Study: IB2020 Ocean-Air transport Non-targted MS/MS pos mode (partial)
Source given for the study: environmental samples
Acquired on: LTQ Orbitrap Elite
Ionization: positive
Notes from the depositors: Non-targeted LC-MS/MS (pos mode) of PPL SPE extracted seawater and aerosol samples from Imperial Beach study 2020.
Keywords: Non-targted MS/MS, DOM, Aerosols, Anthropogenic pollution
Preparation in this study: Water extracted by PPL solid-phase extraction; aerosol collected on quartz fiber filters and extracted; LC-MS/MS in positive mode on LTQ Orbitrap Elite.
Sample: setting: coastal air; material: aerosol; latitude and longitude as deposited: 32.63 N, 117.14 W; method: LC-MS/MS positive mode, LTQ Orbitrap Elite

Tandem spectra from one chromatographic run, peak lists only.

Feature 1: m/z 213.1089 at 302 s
139.0750  1
149.0951  1
153.0543  1
153.0901  2
157.1004  1
167.1060  1
171.0801  1
171.1162  1
177.0902  1
185.0588  1
185.0951  2
185.1311  1
195.1003  2
195.1376  1
213.1090  100

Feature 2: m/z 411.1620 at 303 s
174.1274  3
181.0473  3
195.0618  6
197.0792  3
207.1000  3
209.0777  7
211.0580  3
223.0951  4
225.0736  4
227.0526  3
237.0737  3
237.1105  3
239.0875  6
241.0687  3
251.0892  3
253.1033  5
255.0852  3
267.0832  5
281.1003  3
293.0998  5
293.1354  4
295.1150  4
307.1148  3
307.1486  4
309.1304  3
311.1106  3
335.1479  3
349.1617  3
351.1055  4
351.1407  9
367.1719  3
379.1347  8
379.1730  4
393.1452  6
393.1880  4
411.1609  100

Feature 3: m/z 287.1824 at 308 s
227.1053  1
241.0870  1
241.1578  1
269.0774  1
269.1154  1
269.1526  1
287.1823  100

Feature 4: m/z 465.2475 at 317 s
303.0492  13
465.2488  100

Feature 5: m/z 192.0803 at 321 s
132.0874  1
146.1034  1
147.0791  1
160.0746  2
164.0685  1
164.0780  2
164.1053  2
167.0732  2
169.0643  27
174.0624  2
174.0890  2
174.0991  2
192.0804  100

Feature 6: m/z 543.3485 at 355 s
337.1859  2
462.2696  7
463.2715  1
467.3325  3
479.2961  35
480.2991  9
499.3585  4
500.3604  1
511.3221  100
512.3250  25
543.3482  75

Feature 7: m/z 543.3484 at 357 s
95.0850  1
105.1248  1
131.9982  1
136.9910  1
155.1388  1
169.9723  1
172.1740  1
173.1365  1
174.0388  2
187.0936  2
194.0812  1
195.0634  1
215.1238  1
227.0874  1
239.0879  1
244.9502  1
247.8412  1
301.0124  1
311.1438  2
338.9524  1
365.1527  1
365.2309  1
462.2696  6
467.3282  3
479.2411  2
479.2959  37
499.3532  6
511.3220  100
543.3484  73

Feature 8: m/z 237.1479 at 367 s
95.0850  3
99.0436  4
109.0645  5
113.0594  3
119.0858  3
121.1006  4
123.0799  5
133.1008  4
135.0803  6
135.1166  3
137.0956  3
145.1008  3
149.0957  6
153.0909  3
159.1165  7
161.0956  4
163.0748  6
163.1113  5
173.0953  4
173.1318  6
177.0905  12
177.1270  11
179.1060  6
191.1067  10
191.1426  14
195.1009  4
195.1371  4
201.1269  10
205.0491  4
209.0991  4
209.1166  4
209.1519  4
219.1016  11
219.1373  34
219.1740  6
237.1458  100

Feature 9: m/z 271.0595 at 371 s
85.0645  1
211.1121  1
225.0917  1
225.1270  1
225.1650  1
229.0846  1
229.1219  1
243.0991  1
243.1353  1
253.0842  1
253.1218  1
271.0594  100

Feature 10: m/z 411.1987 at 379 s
139.0746  2
151.0741  2
161.0954  2
167.0688  4
179.0673  2
181.0837  5
193.0827  3
195.0988  2
197.0778  3
211.0566  2
211.0929  2
215.1273  4
216.1298  3
221.1146  2
223.0930  3
225.0729  5
229.1407  2
237.0728  2
237.1085  2
239.0877  3
253.1028  2
265.1037  2
265.1397  2
267.0810  2
267.1190  2
279.1181  3
281.0975  3
293.1342  2
295.1151  4
307.1501  3
307.1877  2
351.1382  4
351.1763  3
379.1701  3
393.1872  2
411.1982  100

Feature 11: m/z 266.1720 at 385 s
58.9966  1
119.0600  49
140.1049  1
145.0397  1
182.0891  2
195.0914  56
218.9675  1
220.1385  2
221.1313  1
223.1349  1
238.0608  1
238.0922  2
248.1315  2
248.1655  2
248.2018  1
266.1701  100

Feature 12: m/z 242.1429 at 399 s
186.0803  76
242.1426  100

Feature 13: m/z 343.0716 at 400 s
81.0698  2
95.0855  2
99.0438  4
104.0493  2
109.1007  5
111.0435  2
111.0805  2
125.0955  2
129.0536  2
133.1008  2
139.0751  2
147.0798  2
149.0590  3
149.0703  3
151.0382  2
155.1072  2
161.0957  2
165.0897  2
173.1169  2
177.0903  2
195.0910  2
197.1145  2
219.1374  100
243.0834  2
250.0968  4
257.0988  3
283.0997  2
283.1326  2
297.1112  2
297.1466  2
311.0911  2
325.1068  3
325.1435  4
325.1872  4
325.2166  3
343.0740  4

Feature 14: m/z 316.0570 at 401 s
273.0392  1
288.0619  1
301.0336  14
316.0566  100

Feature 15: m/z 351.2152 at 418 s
95.0853  2
115.0748  3
123.0801  4
135.0800  5
147.1170  2
149.0959  4
151.1114  2
159.1161  2
161.1316  2
163.1112  5
173.1321  2
175.1112  5
177.1275  2
189.1269  12
191.1424  5
205.1212  4
209.1166  7
217.1214  2
219.1372  3
223.1322  25
227.1783  3
231.1374  5
235.1314  3
241.1943  7
251.1799  2
259.2051  7
269.1894  19
277.2155  3
287.1999  86
291.1548  2
305.1731  2
305.2102  48
315.1945  5
319.1501  3
333.2044  7
351.2122  100

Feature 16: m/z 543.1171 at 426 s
50.9040  1
74.9810  1
111.0814  1
125.0685  1
125.9081  1
153.0181  5
171.0289  11
172.0316  4
173.0338  3
180.8036  1
186.1329  1
187.2214  1
193.7936  1
217.0860  1
217.1223  1
219.7427  1
229.1410  4
249.1108  1
271.0588  1
291.1232  1
297.0399  2
300.9442  1
343.2937  1
389.1025  10
390.1051  19
391.1077  35
391.6654  1
407.1790  1
416.0849  4
417.0868  10
445.8816  1
493.4629  1
499.2511  1
501.8179  1
525.2708  2
543.1180  100

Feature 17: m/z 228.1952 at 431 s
67.0539  7
69.0696  7
81.0695  20
83.0852  26
93.0695  6
95.0851  59
97.0644  6
97.1007  27
100.1118  10
101.1147  9
105.0695  4
107.0851  6
109.1008  54
111.0801  11
111.1166  5
119.0853  13
121.1009  7
123.0802  6
123.1164  9
125.0961  4
127.0747  4
129.0906  7
133.1008  21
135.1167  7
137.0959  10
144.1744  5
147.1167  13
149.1323  10
151.1115  7
151.1478  13
165.1634  5
175.1478  100
193.1583  50
210.1846  78
211.1686  18
228.1967  56

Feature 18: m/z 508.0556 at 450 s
229.1418  2
490.0446  100
508.0554  82

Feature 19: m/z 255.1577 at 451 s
107.0854  1
109.1008  1
135.1161  1
181.0651  1
195.1162  1
199.1113  1
209.1326  1
209.1531  1
213.0901  1
213.1266  1
219.1370  1
223.0754  1
225.0901  1
227.1061  1
227.1439  1
237.0928  1
237.1273  1
237.1484  1
237.1859  1
255.1562  100

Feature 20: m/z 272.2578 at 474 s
104.0702  5
248.0624  1
254.1588  1
272.2592  100

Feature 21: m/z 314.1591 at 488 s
56.0715  33
66.9268  32
76.9551  32
95.0855  49
107.1111  39
109.1014  42
109.9086  38
142.1118  42
158.1898  56
180.1142  100
192.9382  33
196.0160  39
207.9481  57
212.1511  56
219.1381  95
242.1256  38
254.1619  90
255.7583  40
268.1760  38
296.1704  84

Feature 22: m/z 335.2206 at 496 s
81.0697  1
95.0852  2
107.0848  1
109.0644  1
109.1008  2
121.1003  1
123.0797  1
133.1007  2
135.0798  1
137.0585  1
137.0952  1
145.1004  1
149.0949  1
151.1109  1
153.0901  1
177.0898  1
179.1064  2
193.0834  2
201.1632  1
209.1147  1
219.1362  1
235.1305  1
261.1467  1
271.1679  1
271.2051  3
275.1629  2
275.1986  1
277.1414  1
289.1783  2
289.2159  3
299.2006  2
303.1557  2
317.1744  3
317.2101  6
317.2455  2
335.2179  100

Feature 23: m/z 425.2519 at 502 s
81.0670  2
81.0718  2
95.0823  2
97.0978  3
107.0823  2
109.0976  2
123.0766  2
125.0926  3
133.0975  3
135.0767  2
135.1130  2
143.1033  3
147.1133  4
154.1554  4
161.1285  3
167.0655  2
175.1448  2
179.1029  2
181.1190  6
185.1291  2
191.1033  3
193.0813  2
195.0965  3
203.1406  3
209.1162  8
221.1525  4
229.1385  3
239.0870  2
265.1427  16
267.2422  17
283.1533  100
295.2372  8
365.1949  2
407.2574  4
407.3365  3
425.2568  93

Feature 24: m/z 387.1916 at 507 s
83.0468  2
101.0569  2
125.0931  1
147.1137  1
175.0150  13
227.0461  2
231.0776  8
261.0710  2
275.0671  11
331.1295  100
343.1865  1
369.2043  2
369.2424  3

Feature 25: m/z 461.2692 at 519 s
376.1671  18
377.1748  100
378.1780  15
461.2687  72

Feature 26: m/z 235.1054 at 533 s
111.0533  21
151.0387  50
152.0420  3
235.1056  100

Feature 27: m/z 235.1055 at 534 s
111.0533  18
151.0388  47
152.0420  1
235.1057  100

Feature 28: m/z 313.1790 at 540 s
81.0694  8
85.0286  4
95.0851  12
99.0804  4
109.1010  10
113.0958  4
114.0909  10
119.0854  4
121.1011  5
131.1172  6
133.1009  4
135.1170  4
145.0645  4
145.1008  4
147.1166  4
151.1119  4
171.1168  4
185.0956  100
197.0961  10
211.1111  8
215.1062  3
225.1272  6
249.1627  4
253.1210  4
253.1576  5
253.1767  5
267.1737  33
267.2103  4
271.1325  4
271.1716  6
277.2181  6
285.1479  4
285.1864  7
295.1323  6
295.1675  18
295.2036  4

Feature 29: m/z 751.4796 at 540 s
125.1201  2
127.1234  2
155.1772  2
165.0892  3
167.8490  2
184.0726  2
215.0615  2
229.1398  2
247.9126  2
284.7535  2
323.6565  2
365.7628  2
406.1261  2
418.2259  2
466.7570  2
575.0261  2
664.1015  3
679.4589  16
707.3644  2
751.4838  100

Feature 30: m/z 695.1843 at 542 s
75.9704  3
119.0853  6
121.8893  3
184.0729  6
186.1332  3
207.1366  5
211.0933  3
229.1413  5
237.8656  3
238.1460  3
263.1655  3
269.0971  4
365.1556  6
379.3183  4
451.1890  3
475.5383  3
502.2762  3
546.6880  3
651.3696  3
679.8746  3
695.1854  100

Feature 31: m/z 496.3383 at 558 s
104.1069  10
184.0728  25
496.3452  100

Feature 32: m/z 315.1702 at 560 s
114.9609  3
115.9672  1
116.9733  1
147.0800  1
153.1018  3
154.1081  34
170.0852  67
171.0894  1
181.0862  2
186.1643  3
187.1113  3
216.1561  1
251.0573  1
269.1896  3
282.0524  1
283.1135  2
297.1837  1
297.3338  3
300.0613  1
315.1694  100

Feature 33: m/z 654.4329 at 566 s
61.0940  70
73.0786  100
90.1065  56
97.8950  57
127.0352  52
153.1070  58
160.1777  60
161.0921  55
172.9256  62
201.1647  67
266.8737  67
293.1346  53
303.2660  56
438.2487  59
452.4300  66
645.1423  73

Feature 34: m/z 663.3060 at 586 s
60.0919  71
69.0290  69
92.0684  67
98.9373  66
107.1158  72
113.0047  76
120.8385  68
196.0166  74
205.0216  64
279.0697  66
326.3773  64
348.9995  100
387.2287  71
425.4066  72
501.3311  71
543.1112  76
605.1977  67
645.3218  75

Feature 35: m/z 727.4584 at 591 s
727.4576  100

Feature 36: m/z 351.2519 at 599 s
95.0848  9
107.0848  7
109.1006  12
121.1006  13
123.1164  19
147.1160  8
149.0955  7
149.1319  9
161.1322  6
167.1425  14
171.0999  8
177.1627  6
181.1214  10
185.1161  11
187.1472  8
191.1786  8
195.1737  14
201.1273  9
201.1630  26
205.1578  8
213.1268  15
219.1742  7
227.1418  6
229.1579  8
241.1940  18
255.2103  9
259.2046  7
261.1836  16
273.2202  24
283.2044  72
301.2150  58
315.2303  25
319.2253  22
333.2415  100
333.2765  9
351.2543  74

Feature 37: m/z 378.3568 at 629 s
59.9943  51
67.9800  53
68.0250  53
68.0283  58
72.9486  52
89.0597  68
89.8886  59
90.0631  96
95.0854  94
100.8746  90
104.0442  62
107.0856  63
109.1006  95
123.1169  63
151.0967  68
174.0305  58
178.8741  67
239.0153  56
270.0450  60
302.2545  100
336.7314  64
342.2855  61
360.2935  94
364.9685  59

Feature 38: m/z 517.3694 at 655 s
516.3940  14
517.3693  100

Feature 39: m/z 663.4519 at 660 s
59.9844  9
152.0198  15
336.0261  9
349.0718  8
628.5868  9
663.4571  100

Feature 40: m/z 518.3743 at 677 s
88.9597  2
90.9276  2
109.1005  3
149.9894  2
177.8845  2
219.9188  3
230.1854  2
232.2116  2
247.2917  2
292.3206  2
301.1995  3
356.0714  2
361.1905  16
376.1527  2
417.2574  11
444.4972  2
473.3196  3
490.0705  2
504.3387  2
518.3738  100
